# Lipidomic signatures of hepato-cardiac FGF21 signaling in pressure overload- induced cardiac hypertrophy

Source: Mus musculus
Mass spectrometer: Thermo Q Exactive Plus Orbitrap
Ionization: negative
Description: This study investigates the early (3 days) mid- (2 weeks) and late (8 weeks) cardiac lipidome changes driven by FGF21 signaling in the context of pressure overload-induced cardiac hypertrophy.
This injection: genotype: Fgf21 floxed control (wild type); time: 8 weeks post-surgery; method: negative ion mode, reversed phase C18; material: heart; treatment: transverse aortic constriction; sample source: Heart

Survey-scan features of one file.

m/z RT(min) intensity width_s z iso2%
190.8874 0.66 1.3e6 23 - -
188.8866 0.66 1.1e6 22 - -
161.8844 0.66 8.8e5 21 - -
187.8878 0.66 8.8e5 26 - -
164.8943 0.66 8.6e5 22 - -
184.8887 0.66 8.3e5 22 - -
159.8836 0.66 7.1e5 15 - -
159.9744 0.66 6.7e5 8 - -
189.8880 0.66 6.5e5 16 - -
158.8848 0.66 6.5e5 12 - -
222.8776 0.66 6.1e5 26 - -
289.9494 0.66 5.8e5 6 - -
192.8894 0.66 5.8e5 19 - -
155.8858 0.66 5.5e5 25 - -
240.8248 0.66 5.1e5 6 - -
186.8870 0.66 4.9e5 22 - -
220.8769 0.66 4.7e5 18 - -
243.9057 0.66 4.4e5 12 - -
225.1239 0.69 6.1e7 7 - -
199.8502 0.69 9.5e5 23 - -
201.8581 0.69 9.0e5 37 1 -
244.8228 0.69 6.8e5 24 - -
258.9008 0.69 5.2e5 37 - -
336.8562 0.72 5.1e5 37 1 -
309.1710 0.73 1.5e6 4 - -
293.1761 0.76 9.4e7 5 1 -
236.1050 0.76 2.4e7 5 1 -
221.1541 0.76 1.3e7 5 1 -
158.9743 0.76 6.8e6 6 - -
297.1529 0.76 5.0e6 5 1 4
195.1381 0.76 4.5e6 5 - -
239.1285 0.76 4.2e6 5 - -
220.1464 0.76 2.1e6 5 - -
265.1480 0.76 1.9e6 5 1 -
246.8236 0.76 9.7e5 37 - -
159.9744 0.76 9.0e5 5 - -
409.0963 0.76 8.6e5 4 - -
240.8249 0.76 8.2e5 18 - -
204.9395 0.76 7.9e5 19 - -
202.9388 0.76 7.3e5 7 - -
243.8240 0.76 6.3e5 37 - -
431.1842 0.76 6.2e5 5 - -
198.9409 0.76 5.7e5 7 - -
201.9399 0.76 5.5e5 18 - -
242.8233 0.76 4.8e5 24 - -
311.1690 0.80 3.9e6 8 1 5
311.1639 0.80 5.8e5 8 1 36
566.8826 0.82 4.4e5 3 - -
964.7960 0.84 6.6e5 4 1 76
295.2281 0.87 4.4e5 5 1 -
325.1848 0.90 3.7e6 6 1 5
612.3312 0.92 1.6e7 4 1 6
508.2681 0.94 1.1e7 6 1 4
524.2784 0.95 1.1e7 4 1 5
588.3312 0.97 3.8e6 6 1 6
564.3309 0.98 1.4e7 7 1 5
552.2737 0.98 8.0e5 4 1 -
614.3471 0.98 4.4e5 4 1 -
500.2787 0.99 1.3e6 4 1 -
339.2003 1.01 2.4e6 5 1 5
476.2785 1.03 8.4e5 6 1 -
243.8992 1.06 6.8e5 23 - -
590.3470 1.07 6.4e5 6 1 -
199.8502 1.09 7.8e5 13 - -
156.8936 1.10 5.7e5 21 - -
244.8970 1.12 5.8e5 13 - -
188.8866 1.12 4.8e5 14 - -
464.2780 1.14 2.3e7 4 1 3
160.8914 1.17 6.1e5 7 - -
159.8926 1.17 5.3e5 4 - -
473.2827 1.20 6.2e5 4 1 -
274.1452 1.20 5.8e5 5 1 -
540.3307 1.23 7.1e7 5 1 4
480.3099 1.23 1.9e6 5 1 -
1035.6644 1.23 1.7e6 4 1 17
654.3089 1.23 4.8e5 5 1 -
566.3468 1.28 4.5e6 9 1 5
452.2788 1.28 2.7e6 5 1 -
156.8936 1.30 5.6e5 27 - -
478.2943 1.34 5.9e5 5 1 -
187.8878 1.39 4.4e5 19 - -
199.8502 1.41 8.6e5 26 - -
554.3468 1.43 2.8e6 5 1 4
200.8580 1.43 2.6e6 26 - -
201.8582 1.43 6.0e5 26 - -
188.8867 1.44 4.8e5 28 - -
436.2839 1.46 7.3e5 4 1 -
242.9057 1.50 1.4e6 27 - -
246.8237 1.50 9.4e5 25 - -
325.1849 1.50 7.6e5 8 - -
244.8230 1.50 6.5e5 25 - -
240.8251 1.50 5.8e5 25 - -
336.8563 1.50 5.2e5 25 - -
243.8241 1.55 6.8e5 25 - -
243.8993 1.61 9.3e5 26 - -
187.8878 1.61 4.5e5 6 - -
244.8971 1.63 8.0e5 24 - -
568.3621 1.71 5.4e7 5 1 5
508.3410 1.71 1.3e6 5 1 3
1091.7269 1.71 9.2e5 4 1 21
